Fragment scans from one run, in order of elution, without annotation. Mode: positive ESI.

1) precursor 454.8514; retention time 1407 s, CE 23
mz, intensity [%]
53.931, 90
65.073, 100
67.185, 75
86.582, 78
117.445, 71
175.256, 85
280.729, 92

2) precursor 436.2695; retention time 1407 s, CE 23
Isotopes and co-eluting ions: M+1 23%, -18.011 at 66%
mz, intensity [%]
56.083, 48
148.954, 53
202.089, 100
356.107, 51
367.837, 50
401.788, 49

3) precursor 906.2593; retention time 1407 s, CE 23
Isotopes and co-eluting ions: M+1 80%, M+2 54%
mz, intensity [%]
177.053, 35
202.089, 62
221.084, 37
355.071, 100
429.089, 58
502.076, 42

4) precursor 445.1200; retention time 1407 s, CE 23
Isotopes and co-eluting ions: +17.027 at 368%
mz, intensity [%]
64.909, 56
64.988, 53
80.948, 65
81.907, 67
266.189, 60
271.910, 58
359.028, 100

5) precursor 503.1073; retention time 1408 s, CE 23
mz, intensity [%]
96.054, 25
149.044, 38
198.764, 25
230.916, 25
281.052, 38
299.062, 100
359.782, 27
415.036, 75
496.653, 24

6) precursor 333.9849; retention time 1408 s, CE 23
mz, intensity [%]
51.899, 72
57.035, 69
67.945, 64
93.098, 65
204.027, 100
235.244, 68
242.988, 66
272.136, 61

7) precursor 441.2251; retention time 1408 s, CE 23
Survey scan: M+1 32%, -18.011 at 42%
mz, intensity [%]
74.073, 4
75.965, 4
172.064, 4
202.089, 8
264.066, 4
296.199, 4
342.977, 5
429.970, 4
441.225, 100

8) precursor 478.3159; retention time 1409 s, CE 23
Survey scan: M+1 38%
mz, intensity [%]
61.901, 91
82.098, 76
106.969, 98
269.731, 74
318.086, 83
319.686, 80
367.014, 94
382.966, 85
409.120, 85
467.251, 100
468.920, 95

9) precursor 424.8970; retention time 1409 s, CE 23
mz, intensity [%]
219.863, 89
281.850, 100

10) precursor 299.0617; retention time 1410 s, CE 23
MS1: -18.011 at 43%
mz, intensity [%]
82.087, 48
225.127, 100
287.925, 66

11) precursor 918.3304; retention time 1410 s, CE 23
mz, intensity [%]
135.891, 95
152.081, 83
191.866, 92
201.029, 95
288.685, 88
551.624, 85
573.948, 95
768.368, 86
818.520, 100

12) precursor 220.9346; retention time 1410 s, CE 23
mz, intensity [%]
87.969, 17
90.977, 100
106.992, 17

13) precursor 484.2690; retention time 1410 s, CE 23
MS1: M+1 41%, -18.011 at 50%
mz, intensity [%]
63.917, 53
193.956, 45
394.152, 49
415.051, 55
484.276, 100

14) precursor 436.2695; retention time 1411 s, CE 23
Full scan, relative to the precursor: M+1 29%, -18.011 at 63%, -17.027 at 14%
mz, intensity [%]
58.018, 83
88.969, 86
111.847, 96
130.925, 78
284.896, 80
420.981, 91
432.069, 100

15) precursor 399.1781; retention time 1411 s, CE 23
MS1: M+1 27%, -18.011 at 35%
mz, intensity [%]
123.009, 2
158.123, 2
370.814, 2
399.178, 100

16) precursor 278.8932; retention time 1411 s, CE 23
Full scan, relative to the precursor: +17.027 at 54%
mz, intensity [%]
67.052, 91
155.151, 100
218.214, 92
254.843, 91

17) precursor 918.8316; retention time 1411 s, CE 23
mz, intensity [%]
107.967, 100
169.016, 81
202.150, 76
251.068, 77
294.910, 75
334.651, 89
491.444, 78
754.048, 74

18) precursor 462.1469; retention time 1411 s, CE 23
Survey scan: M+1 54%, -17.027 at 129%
mz, intensity [%]
78.002, 93
89.031, 93
156.041, 85
193.951, 94
343.975, 100

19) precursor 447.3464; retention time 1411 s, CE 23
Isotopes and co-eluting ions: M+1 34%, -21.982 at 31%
mz, intensity [%]
74.887, 89
94.104, 100
118.068, 91
134.113, 85
142.902, 84
155.944, 84
254.229, 93
353.807, 95
385.421, 95

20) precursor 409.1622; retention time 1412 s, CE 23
mz, intensity [%]
56.979, 19
88.969, 21
167.144, 19
187.792, 19
211.243, 21
409.160, 100

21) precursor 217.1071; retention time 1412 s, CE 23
mz, intensity [%]
66.021, 22
85.980, 24
121.079, 20
132.086, 22
155.070, 39
217.108, 100

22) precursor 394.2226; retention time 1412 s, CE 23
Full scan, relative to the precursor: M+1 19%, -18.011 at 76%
mz, intensity [%]
55.543, 81
57.318, 75
58.355, 86
59.526, 75
59.528, 74
69.733, 87
79.159, 100
97.528, 76
103.729, 72
112.415, 74
116.684, 81
126.358, 80
178.654, 80
215.011, 90

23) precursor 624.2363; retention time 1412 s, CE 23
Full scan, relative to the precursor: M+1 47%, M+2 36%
mz, intensity [%]
119.058, 66
221.085, 99
295.103, 100
356.722, 66
539.051, 67

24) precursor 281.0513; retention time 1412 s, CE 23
mz, intensity [%]
52.027, 50
59.133, 44
61.755, 53
66.141, 50
77.493, 45
118.476, 57
131.326, 46
148.833, 52
194.650, 48
281.052, 100

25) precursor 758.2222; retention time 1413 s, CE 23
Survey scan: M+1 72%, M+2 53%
mz, intensity [%]
149.045, 8
167.056, 7
221.085, 12
225.043, 11
239.095, 19
281.051, 33
295.104, 8
299.062, 100
341.018, 16
355.070, 43
359.028, 34
415.037, 42
429.089, 54
503.108, 44

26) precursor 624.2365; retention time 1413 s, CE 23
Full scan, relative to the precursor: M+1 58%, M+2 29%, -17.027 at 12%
mz, intensity [%]
175.955, 94
190.187, 83
348.794, 100
433.747, 89
445.064, 100

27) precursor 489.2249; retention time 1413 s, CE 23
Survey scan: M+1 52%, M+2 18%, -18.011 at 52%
mz, intensity [%]
65.018, 7
109.011, 6
200.864, 6
240.244, 6
240.730, 6
313.854, 7
333.154, 6
380.953, 6
489.224, 100

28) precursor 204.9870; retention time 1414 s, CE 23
mz, intensity [%]
88.978, 11
117.028, 11
117.116, 12
142.037, 12
148.074, 12
204.987, 100

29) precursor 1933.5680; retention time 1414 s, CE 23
mz, intensity [%]
153.316, 82
169.672, 100
170.621, 75
172.082, 75
198.044, 73
204.868, 93
264.412, 95
266.543, 92
404.640, 74
513.209, 80
824.569, 83
947.485, 93
952.349, 81

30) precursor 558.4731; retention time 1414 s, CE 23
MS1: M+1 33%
mz, intensity [%]
115.107, 80
174.012, 89
207.115, 99
244.804, 100
318.155, 96

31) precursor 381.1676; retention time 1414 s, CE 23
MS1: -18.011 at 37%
mz, intensity [%]
69.063, 6
178.130, 6
315.060, 6
381.167, 100

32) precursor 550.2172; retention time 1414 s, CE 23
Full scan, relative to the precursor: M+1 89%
mz, intensity [%]
72.892, 88
101.925, 91
147.114, 100
193.020, 87
490.714, 85

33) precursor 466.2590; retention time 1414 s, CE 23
mz, intensity [%]
189.157, 96
384.193, 100
404.973, 86
409.065, 88
445.406, 94

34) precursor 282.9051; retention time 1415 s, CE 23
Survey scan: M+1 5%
mz, intensity [%]
72.008, 79
76.027, 85
97.857, 97
185.028, 85
232.927, 100

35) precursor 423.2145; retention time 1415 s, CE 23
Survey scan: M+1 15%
mz, intensity [%]
210.235, 9
227.838, 9
247.799, 12
423.214, 100

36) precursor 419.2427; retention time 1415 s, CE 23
mz, intensity [%]
203.070, 69
217.846, 100
317.061, 80
344.697, 76

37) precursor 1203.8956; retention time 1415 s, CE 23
mz, intensity [%]
161.153, 86
203.807, 90
230.244, 80
293.317, 85
314.243, 73
501.226, 100

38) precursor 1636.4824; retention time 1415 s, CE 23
mz, intensity [%]
261.281, 89
329.549, 93
369.945, 95
439.181, 85
466.787, 85
889.642, 100
983.034, 96
1156.160, 92

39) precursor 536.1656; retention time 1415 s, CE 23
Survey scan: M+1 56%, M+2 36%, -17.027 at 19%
mz, intensity [%]
64.997, 24
75.021, 25
84.109, 26
117.039, 25
131.861, 23
241.173, 25
255.879, 23
281.053, 30
299.062, 100
415.037, 39

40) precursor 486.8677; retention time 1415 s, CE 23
mz, intensity [%]
71.044, 77
100.917, 90
228.935, 100
236.255, 73
253.940, 81
397.781, 72
400.356, 79
432.037, 73

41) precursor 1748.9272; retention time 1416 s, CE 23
mz, intensity [%]
162.726, 90
205.218, 78
214.070, 86
428.407, 88
507.588, 77
615.772, 82
701.704, 84
837.197, 100
860.122, 89
906.273, 88
1087.237, 78
1404.926, 88
1420.092, 78
1499.688, 79

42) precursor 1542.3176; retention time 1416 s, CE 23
mz, intensity [%]
167.796, 84
199.811, 81
200.916, 85
206.702, 100
223.335, 86
282.143, 69
342.601, 78
459.081, 97
898.806, 89
912.219, 88
1301.980, 86

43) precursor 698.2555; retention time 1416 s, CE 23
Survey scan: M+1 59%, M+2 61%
mz, intensity [%]
193.066, 48
221.084, 82
239.095, 100
295.103, 88
369.120, 81
393.214, 47

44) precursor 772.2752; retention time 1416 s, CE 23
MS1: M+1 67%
mz, intensity [%]
90.003, 72
90.973, 83
210.764, 81
274.293, 75
295.103, 100
338.883, 84
358.794, 76
369.124, 85
494.453, 81
505.281, 77

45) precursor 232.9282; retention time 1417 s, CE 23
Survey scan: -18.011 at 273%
mz, intensity [%]
86.058, 51
127.915, 58
199.187, 63
202.066, 96
214.918, 100

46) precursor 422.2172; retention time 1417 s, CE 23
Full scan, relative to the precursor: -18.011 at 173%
mz, intensity [%]
270.920, 94
297.138, 100
305.787, 100
390.135, 86

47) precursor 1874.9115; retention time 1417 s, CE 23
mz, intensity [%]
156.915, 79
158.195, 88
217.815, 92
508.980, 89
622.572, 100
771.735, 87
1064.672, 86

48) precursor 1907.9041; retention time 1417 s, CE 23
mz, intensity [%]
159.047, 81
174.362, 82
180.759, 74
185.713, 75
283.847, 81
329.257, 72
369.845, 81
379.191, 100
467.412, 81
644.359, 80
645.191, 91
667.347, 74
733.778, 72
1485.196, 82

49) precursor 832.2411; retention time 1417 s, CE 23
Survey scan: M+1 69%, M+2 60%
mz, intensity [%]
221.085, 9
239.095, 10
281.052, 14
295.103, 8
299.062, 38
355.070, 100
359.028, 11
415.038, 10
429.092, 12
752.097, 8

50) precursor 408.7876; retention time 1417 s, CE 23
mz, intensity [%]
93.091, 93
147.932, 91
219.126, 84
255.261, 100
267.997, 92

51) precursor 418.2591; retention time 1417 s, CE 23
mz, intensity [%]
50.012, 68
81.928, 65
225.961, 71
241.887, 75
259.775, 84
268.143, 62
282.904, 100
350.891, 68
358.324, 64
410.295, 67

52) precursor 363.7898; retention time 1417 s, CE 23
mz, intensity [%]
52.895, 96
62.056, 92
76.967, 91
219.992, 100

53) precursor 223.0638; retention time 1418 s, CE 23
mz, intensity [%]
58.277, 13
58.406, 12
100.222, 13
113.701, 13
114.375, 13
125.825, 13
223.064, 100

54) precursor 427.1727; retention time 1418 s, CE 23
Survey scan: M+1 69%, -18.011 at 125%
mz, intensity [%]
51.848, 14
52.377, 15
72.341, 20
78.383, 17
80.730, 18
88.685, 19
104.050, 15
234.450, 18
238.508, 16
304.665, 15
328.112, 15
427.172, 100

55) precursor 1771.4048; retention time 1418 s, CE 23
mz, intensity [%]
175.046, 78
180.737, 100
192.761, 83
361.110, 70
404.938, 78
431.756, 95
453.202, 77
483.171, 91
770.783, 85
942.977, 85
1191.754, 86
1329.712, 93

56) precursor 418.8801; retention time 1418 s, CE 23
mz, intensity [%]
69.072, 78
87.909, 81
97.064, 76
135.154, 100
188.053, 73
204.161, 74
282.905, 87
304.036, 70

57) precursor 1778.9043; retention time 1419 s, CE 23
mz, intensity [%]
225.627, 83
233.315, 97
346.498, 96
353.112, 100
444.541, 84

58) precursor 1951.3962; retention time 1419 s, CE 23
mz, intensity [%]
180.532, 84
388.154, 96
816.696, 99
1029.661, 100
1397.652, 94

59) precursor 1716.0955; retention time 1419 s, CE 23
mz, intensity [%]
156.208, 65
159.789, 65
198.844, 63
260.989, 69
265.803, 66
272.934, 63
345.301, 63
351.003, 100
353.332, 65
397.746, 62
557.183, 65
679.836, 73
975.193, 68
977.486, 71

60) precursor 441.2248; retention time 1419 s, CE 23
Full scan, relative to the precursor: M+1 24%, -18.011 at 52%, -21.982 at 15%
mz, intensity [%]
59.716, 4
61.551, 4
191.104, 4
441.225, 100

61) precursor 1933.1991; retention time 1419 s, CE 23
mz, intensity [%]
202.066, 100
210.971, 64
245.812, 59
323.215, 59
342.814, 57
511.390, 70
657.120, 69
710.848, 62
993.006, 60
1117.841, 64

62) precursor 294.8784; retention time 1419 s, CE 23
mz, intensity [%]
65.073, 39
111.965, 41
164.920, 100
212.018, 40
291.029, 45

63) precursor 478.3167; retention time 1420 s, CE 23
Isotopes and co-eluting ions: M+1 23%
mz, intensity [%]
51.467, 83
56.676, 78
58.799, 94
69.337, 93
89.504, 76
112.272, 77
126.168, 78
142.890, 93
183.543, 100
198.885, 78
272.621, 90

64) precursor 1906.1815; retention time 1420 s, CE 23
mz, intensity [%]
166.459, 80
185.055, 78
187.582, 88
207.524, 69
282.209, 80
342.510, 79
599.391, 78
630.859, 80
655.133, 96
741.691, 100
945.519, 90
1568.997, 100
1588.975, 98

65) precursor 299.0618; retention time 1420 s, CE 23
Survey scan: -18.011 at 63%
mz, intensity [%]
83.016, 94
86.999, 78
111.074, 100
129.871, 85
214.869, 93
246.733, 84
278.796, 81

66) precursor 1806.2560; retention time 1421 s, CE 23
mz, intensity [%]
179.200, 95
220.098, 71
228.932, 92
245.383, 80
266.965, 79
337.151, 77
520.880, 87
552.871, 77
712.443, 85
733.768, 89
924.433, 100
930.619, 78
1036.110, 90

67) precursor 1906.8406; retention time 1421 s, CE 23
mz, intensity [%]
269.994, 100
785.467, 75

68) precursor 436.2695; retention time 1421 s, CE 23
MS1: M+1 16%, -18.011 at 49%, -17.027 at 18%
mz, intensity [%]
70.075, 81
129.885, 76
137.913, 100
139.064, 75
221.889, 84
261.122, 90
262.797, 89

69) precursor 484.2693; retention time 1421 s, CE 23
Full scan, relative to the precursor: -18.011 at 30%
mz, intensity [%]
83.973, 78
96.068, 73
106.852, 81
122.125, 76
168.081, 87
409.178, 85
484.276, 100

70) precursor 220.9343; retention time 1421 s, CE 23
mz, intensity [%]
55.068, 16
82.092, 15
90.977, 100
170.148, 18
186.939, 17

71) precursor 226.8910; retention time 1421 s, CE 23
mz, intensity [%]
54.955, 64
95.918, 63
129.137, 61
202.066, 100

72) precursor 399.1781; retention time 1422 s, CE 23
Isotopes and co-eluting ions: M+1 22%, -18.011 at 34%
mz, intensity [%]
84.065, 3
103.128, 3
118.970, 3
144.943, 3
225.742, 2
299.232, 3
369.291, 3
399.178, 100

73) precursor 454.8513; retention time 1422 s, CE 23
mz, intensity [%]
53.840, 75
58.708, 79
60.852, 79
61.049, 72
63.300, 71
64.274, 100
107.194, 70
113.331, 84
123.662, 75
146.346, 81
245.908, 84
441.081, 88

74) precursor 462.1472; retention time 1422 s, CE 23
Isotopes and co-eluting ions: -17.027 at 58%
mz, intensity [%]
51.028, 85
101.961, 80
107.034, 84
128.033, 100
255.980, 79

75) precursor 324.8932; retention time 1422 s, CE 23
mz, intensity [%]
65.379, 78
77.678, 90
204.856, 76
213.498, 100
229.845, 97

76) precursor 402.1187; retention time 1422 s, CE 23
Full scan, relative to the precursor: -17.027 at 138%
mz, intensity [%]
78.889, 95
89.081, 100
129.013, 98
281.170, 84
293.746, 90
336.109, 91
385.244, 93

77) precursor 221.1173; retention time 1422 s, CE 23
mz, intensity [%]
90.977, 31
91.858, 6
108.046, 8
147.116, 7
221.117, 100

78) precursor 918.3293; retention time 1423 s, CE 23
mz, intensity [%]
98.874, 92
234.064, 85
335.189, 100
345.305, 97
357.293, 99
386.027, 90
436.268, 85
616.580, 84
829.830, 90
832.246, 96

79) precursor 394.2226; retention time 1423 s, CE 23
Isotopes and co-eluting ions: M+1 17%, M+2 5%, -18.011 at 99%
mz, intensity [%]
51.063, 84
88.978, 94
95.941, 92
155.035, 100
235.941, 88
266.090, 84

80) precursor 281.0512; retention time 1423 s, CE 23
mz, intensity [%]
76.932, 91
98.952, 93
103.133, 95
124.077, 91
139.164, 98
147.988, 85
186.887, 88
268.819, 100

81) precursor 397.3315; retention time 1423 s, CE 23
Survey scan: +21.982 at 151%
mz, intensity [%]
159.206, 13
178.978, 14
181.780, 15
197.076, 14
255.939, 15
334.777, 15
397.331, 100

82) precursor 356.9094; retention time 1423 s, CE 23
mz, intensity [%]
86.877, 100
122.096, 84
195.144, 98
256.203, 99
305.233, 95
322.798, 97

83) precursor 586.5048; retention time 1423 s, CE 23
mz, intensity [%]
78.879, 81
84.887, 92
190.808, 81
191.836, 82
223.073, 96
236.091, 87
313.841, 81
386.186, 95
422.151, 100

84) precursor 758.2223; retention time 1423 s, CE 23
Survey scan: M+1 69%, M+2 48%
mz, intensity [%]
149.045, 9
167.055, 7
221.085, 12
225.043, 9
239.095, 24
281.050, 25
295.104, 10
299.062, 100
355.070, 39
359.029, 36
415.037, 44
429.089, 59
503.107, 64
758.221, 9

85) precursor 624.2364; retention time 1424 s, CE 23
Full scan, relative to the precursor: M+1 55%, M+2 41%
mz, intensity [%]
133.868, 100
235.045, 90
240.844, 99
286.832, 89
298.679, 99
535.605, 86

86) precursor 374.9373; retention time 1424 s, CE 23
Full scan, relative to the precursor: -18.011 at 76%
mz, intensity [%]
51.329, 76
52.087, 73
53.378, 66
61.688, 81
68.576, 76
71.574, 65
78.310, 76
87.914, 81
120.641, 65
182.932, 88
196.537, 69
332.389, 100
349.484, 76

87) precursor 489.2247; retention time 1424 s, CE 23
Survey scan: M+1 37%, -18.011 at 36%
mz, intensity [%]
67.041, 7
215.074, 8
305.128, 7
470.807, 9
489.225, 100

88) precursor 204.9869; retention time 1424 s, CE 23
mz, intensity [%]
61.018, 11
88.978, 16
89.114, 13
98.088, 12
156.202, 13
204.987, 100

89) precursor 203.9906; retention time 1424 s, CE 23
mz, intensity [%]
51.040, 14
118.855, 17
125.077, 16
203.991, 100

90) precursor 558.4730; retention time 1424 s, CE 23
mz, intensity [%]
88.957, 95
104.064, 79
184.965, 91
242.960, 100
277.262, 96
346.122, 91
349.222, 93
393.457, 90

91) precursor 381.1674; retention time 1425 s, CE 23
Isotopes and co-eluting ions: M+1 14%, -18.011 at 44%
mz, intensity [%]
63.883, 5
175.783, 7
279.132, 7
381.167, 100

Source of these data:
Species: Homo sapiens
MS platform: Thermo Orbitrap Exploris 240
Preparation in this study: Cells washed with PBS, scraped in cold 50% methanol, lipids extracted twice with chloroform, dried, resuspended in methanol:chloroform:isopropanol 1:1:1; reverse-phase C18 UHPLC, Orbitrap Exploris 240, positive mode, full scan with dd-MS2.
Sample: material: cultured fibroblast cells; treatment: HCMV infection (TB40/E-GFP); strain: HFF-hTERT fibroblasts; time: 48 hours post infection; chromatography: Reversed phase; Phenomenex Kinetex C18 (100 x 2.1mm,2.6um)
Title: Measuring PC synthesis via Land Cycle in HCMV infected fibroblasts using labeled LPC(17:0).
